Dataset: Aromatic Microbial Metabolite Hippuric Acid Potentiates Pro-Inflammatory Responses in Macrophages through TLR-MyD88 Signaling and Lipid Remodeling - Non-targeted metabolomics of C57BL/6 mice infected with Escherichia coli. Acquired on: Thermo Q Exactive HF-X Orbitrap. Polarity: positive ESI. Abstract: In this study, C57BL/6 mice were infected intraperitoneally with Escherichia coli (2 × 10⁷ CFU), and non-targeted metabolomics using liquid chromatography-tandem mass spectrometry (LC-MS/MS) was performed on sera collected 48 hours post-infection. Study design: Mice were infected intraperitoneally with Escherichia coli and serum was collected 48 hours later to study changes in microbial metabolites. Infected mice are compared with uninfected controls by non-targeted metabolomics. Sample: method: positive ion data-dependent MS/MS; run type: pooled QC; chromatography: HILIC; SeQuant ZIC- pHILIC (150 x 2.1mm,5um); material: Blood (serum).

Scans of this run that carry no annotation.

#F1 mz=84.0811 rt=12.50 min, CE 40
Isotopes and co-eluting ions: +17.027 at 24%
56.0499 313
64.3211 56
84.0810 999

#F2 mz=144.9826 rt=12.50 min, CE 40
59.3727 521
102.5762 450
106.3282 456
111.8198 430
121.9667 999
124.3991 579
135.6097 514

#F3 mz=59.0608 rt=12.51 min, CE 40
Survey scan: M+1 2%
54.0570 7
59.0607 999

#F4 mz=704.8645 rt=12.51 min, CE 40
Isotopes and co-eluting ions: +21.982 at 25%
70.0656 28
98.9847 111
158.9610 293
176.9718 999
225.9575 30
232.2496 35
234.1169 29
352.9366 458

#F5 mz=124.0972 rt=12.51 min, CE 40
56.0499 131
77.9084 102
83.0608 999
97.0764 185

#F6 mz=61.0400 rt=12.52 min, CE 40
61.0400 999

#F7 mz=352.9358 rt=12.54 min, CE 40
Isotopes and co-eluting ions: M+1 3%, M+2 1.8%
98.9844 145
158.9611 468
176.9717 999

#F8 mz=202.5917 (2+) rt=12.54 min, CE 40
60.0811 158
62.0605 275
85.0650 80
102.0917 999
123.1170 77
127.0328 344
130.0657 276
142.9918 88
158.0605 574
158.9607 120
159.0682 118
186.1068 288
194.0786 260
230.0964 118

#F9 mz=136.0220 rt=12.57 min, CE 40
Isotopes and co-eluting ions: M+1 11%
109.0111 54
136.0220 999

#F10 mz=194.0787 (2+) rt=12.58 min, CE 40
72.0810 143
98.9845 130
123.0113 56
158.9612 401
176.9718 999

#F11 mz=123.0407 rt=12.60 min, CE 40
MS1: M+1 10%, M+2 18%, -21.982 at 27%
81.0702 326
82.0139 335
100.0247 999
118.0356 329

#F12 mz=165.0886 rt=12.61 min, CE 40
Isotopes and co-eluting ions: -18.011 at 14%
89.0682 68
100.0558 40
102.0716 62
118.0796 999
165.0887 247

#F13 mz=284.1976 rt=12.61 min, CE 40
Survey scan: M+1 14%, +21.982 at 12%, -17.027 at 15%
97.8712 816
131.9015 605
193.1338 697
239.1408 999

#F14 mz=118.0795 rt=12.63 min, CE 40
58.0655 773
59.0733 999
76.9333 109
77.9679 36
88.0604 43
89.0680 225
100.0557 62

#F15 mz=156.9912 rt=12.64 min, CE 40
74.9278 41
74.9378 307
83.0606 35
84.0639 47
92.9484 43
94.0483 47
96.0638 70
110.0716 254
111.0685 128
111.0753 999
113.1075 40
115.9644 625
133.9751 115
140.1434 42

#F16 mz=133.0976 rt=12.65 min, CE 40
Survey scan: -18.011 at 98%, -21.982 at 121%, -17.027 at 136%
70.0653 999
98.5364 657

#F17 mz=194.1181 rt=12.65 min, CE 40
72.0810 168
98.9845 163
123.0115 68
135.0442 26
158.9612 558
176.9718 999
194.1157 35

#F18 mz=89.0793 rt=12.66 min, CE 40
71.0687 281
72.0445 276
72.0811 79
89.0792 999

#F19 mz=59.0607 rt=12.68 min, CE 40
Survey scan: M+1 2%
59.0607 999

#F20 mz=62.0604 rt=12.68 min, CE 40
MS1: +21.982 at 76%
62.0432 227
62.0604 999

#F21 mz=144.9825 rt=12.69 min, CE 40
68.6809 312
70.7012 337
104.3187 360
121.9662 999

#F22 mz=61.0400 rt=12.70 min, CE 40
57.0840 10
59.0690 9
61.0400 999

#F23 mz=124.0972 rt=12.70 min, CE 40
69.9658 135
83.0607 999

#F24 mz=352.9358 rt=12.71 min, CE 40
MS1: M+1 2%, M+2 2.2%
98.9845 159
158.9612 501
176.9718 999

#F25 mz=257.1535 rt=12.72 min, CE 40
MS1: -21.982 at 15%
108.9661 67
123.0119 73
157.0250 68
212.0959 999
229.0939 63
234.9616 132
238.9356 208
257.1514 274

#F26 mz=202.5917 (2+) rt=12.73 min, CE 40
60.0812 237
62.0604 157
102.0916 539
103.0543 77
127.0328 621
130.0656 442
146.0604 86
158.0605 999
158.9609 71
159.0683 258
175.0868 95
186.1064 407
194.0786 320
230.0960 256

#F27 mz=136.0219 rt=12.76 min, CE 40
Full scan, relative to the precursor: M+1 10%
109.0109 68
136.0220 999

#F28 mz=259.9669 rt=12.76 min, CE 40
200.9310 26
218.9400 102
236.9227 25
236.9509 999
242.1178 21

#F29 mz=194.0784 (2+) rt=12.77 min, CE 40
72.0810 132
98.9845 118
123.0113 52
158.9611 366
176.9717 999

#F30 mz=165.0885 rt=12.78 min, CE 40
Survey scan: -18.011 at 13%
88.0599 22
89.0680 55
100.0558 41
102.0715 62
118.0795 999
165.0885 243

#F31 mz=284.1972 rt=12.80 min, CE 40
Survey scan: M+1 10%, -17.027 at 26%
58.0777 657
170.9592 610
239.1401 999
251.1066 888

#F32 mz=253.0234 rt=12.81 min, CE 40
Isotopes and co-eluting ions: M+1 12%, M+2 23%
83.0606 183
98.9845 587
156.9914 159
159.0074 131
165.9917 174
168.0070 349
168.9909 389
172.9862 178
181.9863 999
186.0174 137
196.0141 102
197.1172 209
230.0075 129
236.9503 230

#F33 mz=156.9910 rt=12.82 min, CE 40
58.0655 34
74.9378 249
83.0609 32
84.0639 49
92.9485 49
94.0485 42
96.0641 71
110.0717 227
111.0753 999
113.1076 50
115.9644 534
133.9651 22
133.9755 92
140.1445 30

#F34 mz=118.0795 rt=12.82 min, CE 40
58.0655 734
59.0733 999
76.9333 94
88.0601 41
89.0681 196
94.9439 43
100.0560 101

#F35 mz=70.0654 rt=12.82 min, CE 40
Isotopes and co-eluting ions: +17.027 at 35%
68.0497 16
70.0654 999

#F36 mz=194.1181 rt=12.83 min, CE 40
71.0732 30
72.0810 158
98.9845 164
123.0113 71
135.0444 29
158.9611 578
176.9717 999
194.1181 28

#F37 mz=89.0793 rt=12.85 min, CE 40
56.9413 63
71.0686 305
72.0446 185
89.0791 999

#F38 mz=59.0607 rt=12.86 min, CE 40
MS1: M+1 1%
59.0607 999

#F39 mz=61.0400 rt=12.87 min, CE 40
53.9322 12
61.0400 999

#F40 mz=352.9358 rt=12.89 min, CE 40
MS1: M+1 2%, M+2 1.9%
98.9845 146
158.9611 492
176.9717 999

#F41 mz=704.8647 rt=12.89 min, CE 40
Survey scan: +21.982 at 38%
53.9442 36
98.9844 73
125.1136 40
158.9605 230
175.0013 41
176.9716 999
352.9365 431

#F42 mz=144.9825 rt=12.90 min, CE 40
61.7517 367
121.9666 999

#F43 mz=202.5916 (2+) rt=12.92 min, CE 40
60.0810 232
62.0603 284
85.0649 109
102.0916 993
127.0327 439
130.0654 418
158.0604 999
159.0675 193
186.1063 392
194.0789 328
220.9801 85
226.2943 141
230.0964 306
304.2137 132

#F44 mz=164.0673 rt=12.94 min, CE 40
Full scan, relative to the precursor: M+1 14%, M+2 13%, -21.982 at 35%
82.0140 129
88.0649 27
88.0710 27
89.0682 39
99.0521 28
100.0246 289
100.0554 35
102.0713 59
106.0370 46
112.1012 22
117.0747 303
117.0827 146
118.0351 89
118.0795 999

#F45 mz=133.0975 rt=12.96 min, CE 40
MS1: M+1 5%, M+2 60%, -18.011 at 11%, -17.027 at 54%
73.0648 999

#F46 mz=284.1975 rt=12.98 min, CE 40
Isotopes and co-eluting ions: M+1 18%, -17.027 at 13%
103.0994 474
181.1396 491
193.1332 547
239.1391 999
242.1640 455

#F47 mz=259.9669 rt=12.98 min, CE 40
114.0666 50
200.9299 22
218.9399 82
236.9509 999
236.9796 25
242.1188 26

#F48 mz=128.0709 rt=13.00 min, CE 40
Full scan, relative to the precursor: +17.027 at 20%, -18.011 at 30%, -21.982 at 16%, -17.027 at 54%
69.0702 203
82.0651 999
86.0966 228
128.0708 743

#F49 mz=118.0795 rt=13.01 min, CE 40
58.0655 765
59.0733 999
76.9329 94
88.0605 86
89.0683 218
99.0317 45
100.0560 118

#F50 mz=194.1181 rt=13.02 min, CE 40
71.0733 25
72.0810 183
98.9844 163
123.0113 87
135.0449 21
158.9612 537
176.9717 999
194.1185 30

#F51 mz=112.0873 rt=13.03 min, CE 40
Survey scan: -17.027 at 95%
70.0655 417
84.0638 409
89.0024 341
95.0606 999
112.0876 446

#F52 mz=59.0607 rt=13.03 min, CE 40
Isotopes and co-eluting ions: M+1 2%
59.0607 999

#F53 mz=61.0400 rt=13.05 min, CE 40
50.9437 8
51.0688 10
56.6863 11
56.9480 11
57.8856 11
59.0259 10
59.3483 10
61.0400 999

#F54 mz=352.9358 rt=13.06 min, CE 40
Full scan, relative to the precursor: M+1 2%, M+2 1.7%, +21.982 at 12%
98.9845 166
158.9611 488
176.9717 999

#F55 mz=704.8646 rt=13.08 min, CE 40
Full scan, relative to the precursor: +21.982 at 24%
98.9844 98
105.8952 31
158.9611 276
176.9718 999
182.8966 41
295.9507 33
352.9363 303
456.5137 34

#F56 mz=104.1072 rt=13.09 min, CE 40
60.0809 245
60.8608 170
74.2298 144
76.8461 140
86.0600 322
93.5670 136
104.1073 999

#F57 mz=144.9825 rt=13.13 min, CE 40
53.6227 445
61.6878 391
63.3097 453
78.2919 435
91.9742 394
112.2721 401
121.9658 999

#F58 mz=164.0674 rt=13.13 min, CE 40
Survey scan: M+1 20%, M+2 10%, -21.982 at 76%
82.0140 202
88.0598 28
89.0682 63
99.0524 44
100.0246 359
100.0557 31
102.0714 77
105.0339 37
106.0373 43
117.0751 335
117.0829 105
118.0352 87
118.0795 999
164.0694 28

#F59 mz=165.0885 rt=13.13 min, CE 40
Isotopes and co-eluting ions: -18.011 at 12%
89.0681 59
100.0559 46
102.0715 62
118.0794 999
165.0885 225

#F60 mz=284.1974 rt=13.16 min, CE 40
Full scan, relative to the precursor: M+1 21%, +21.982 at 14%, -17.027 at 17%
75.9784 403
85.1164 390
86.0149 375
93.0707 402
133.9081 346
184.2169 398
227.7645 999
236.9599 583
239.1400 982
261.8237 448
